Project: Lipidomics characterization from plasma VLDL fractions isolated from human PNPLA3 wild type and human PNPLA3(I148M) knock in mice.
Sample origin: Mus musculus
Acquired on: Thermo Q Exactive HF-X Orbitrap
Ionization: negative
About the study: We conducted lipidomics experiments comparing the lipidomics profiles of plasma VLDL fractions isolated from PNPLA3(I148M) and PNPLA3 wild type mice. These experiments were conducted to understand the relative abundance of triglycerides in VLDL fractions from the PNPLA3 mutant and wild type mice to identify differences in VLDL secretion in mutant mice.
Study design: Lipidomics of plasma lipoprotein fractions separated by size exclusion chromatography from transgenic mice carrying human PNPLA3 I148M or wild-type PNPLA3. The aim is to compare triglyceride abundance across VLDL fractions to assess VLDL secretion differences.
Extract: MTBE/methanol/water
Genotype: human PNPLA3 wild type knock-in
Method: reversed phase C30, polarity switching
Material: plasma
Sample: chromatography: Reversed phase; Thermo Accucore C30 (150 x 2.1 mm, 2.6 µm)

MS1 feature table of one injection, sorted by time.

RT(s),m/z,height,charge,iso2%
93,312.043,5.5e4,-,-
94,293.140,1.2e5,-,-
94,224.828,9.5e4,-,-
96,230.956,8.1e4,-,-
96,249.964,4.9e4,-,-
97,346.997,6.4e4,-,-
97,452.923,5.5e4,-,-
97,642.807,5.1e4,-,-
97,278.140,5.0e4,-,-
98,223.798,9.9e4,-,-
98,262.989,5.6e4,-,-
98,514.921,5.4e4,-,-
99,298.157,9.7e4,-,-
100,289.087,1.3e5,-,-
100,272.899,6.7e4,-,-
100,316.961,5.0e4,-,-
101,212.882,2.0e5,-,-
101,236.930,1.8e5,-,-
101,362.876,1.7e5,-,-
101,285.909,8.7e4,-,-
101,227.906,6.3e4,-,-
101,204.956,6.1e4,-,-
102,248.949,1.5e5,-,-
102,347.876,9.2e4,-,-
106,372.902,4.9e4,-,-
106,248.954,2.4e5,-,-
106,256.955,1.3e5,-,-
106,280.155,7.1e4,-,-
107,529.129,5.1e4,-,-
108,346.997,5.4e4,-,-
109,248.993,2.2e5,-,-
109,248.828,6.3e4,-,-
110,458.895,5.9e4,-,-
110,456.898,5.5e4,-,-
111,371.877,6.1e4,-,-
112,249.002,2.0e5,-,-
112,250.159,6.8e4,-,-
112,610.843,6.5e4,-,-
112,247.796,5.4e4,-,-
115,248.949,1.5e5,-,-
115,212.965,6.2e4,-,-
115,242.177,5.2e4,-,-
117,309.174,7.2e4,-,-
118,262.989,6.1e4,-,-
119,249.007,2.2e5,-,-
119,654.825,6.6e4,-,-
119,249.964,5.7e4,-,-
119,225.795,5.5e4,-,-
119,490.859,5.1e4,-,-
123,239.067,5.3e4,-,-
125,624.859,5.7e4,-,-
126,283.191,6.4e4,-,-
127,239.903,5.1e4,-,-
127,421.227,7.0e4,-,-
127,356.888,5.1e4,-,-
127,552.943,4.9e4,-,-
128,248.943,2.0e5,-,-
128,378.933,1.1e5,-,-
128,844.947,6.3e4,-,-
128,392.820,5.8e4,-,-
131,304.914,7.0e4,-,-
132,249.002,1.9e5,-,-
133,224.830,7.0e4,-,-
134,249.964,5.4e4,-,-
135,248.997,1.7e5,-,-
136,250.145,6.9e4,-,-
136,514.893,4.9e4,-,-
138,550.945,6.1e4,-,-
138,212.979,5.8e4,-,-
138,227.906,5.5e4,-,-
138,251.092,5.3e4,-,-
139,242.177,5.7e4,-,-
140,219.098,8.1e4,-,-
140,612.331,5.1e4,-,-
141,642.807,5.2e4,-,-
141,582.909,5.0e4,-,-
142,522.910,5.1e4,-,-
144,524.279,7.5e4,-,-
145,229.008,7.0e4,-,-
145,486.952,6.7e4,-,-
145,297.985,4.9e4,-,-
146,622.862,1.2e5,-,-
146,588.331,1.2e5,-,-
146,534.932,5.2e4,-,-
147,262.989,6.8e4,-,-
147,514.894,5.3e4,-,-
149,248.941,2.2e5,-,-
150,249.964,6.9e4,-,-
151,316.961,5.4e4,-,-
152,485.140,9.0e4,-,-
156,249.003,2.1e5,-,-
156,369.878,1.2e5,-,-
156,249.964,5.6e4,-,-
157,248.945,1.6e5,-,-
160,248.997,1.8e5,-,-
160,249.010,1.1e5,-,-
160,242.177,6.7e4,-,-
160,514.894,5.3e4,-,-
161,356.888,5.7e4,-,-
161,312.920,5.1e4,-,-
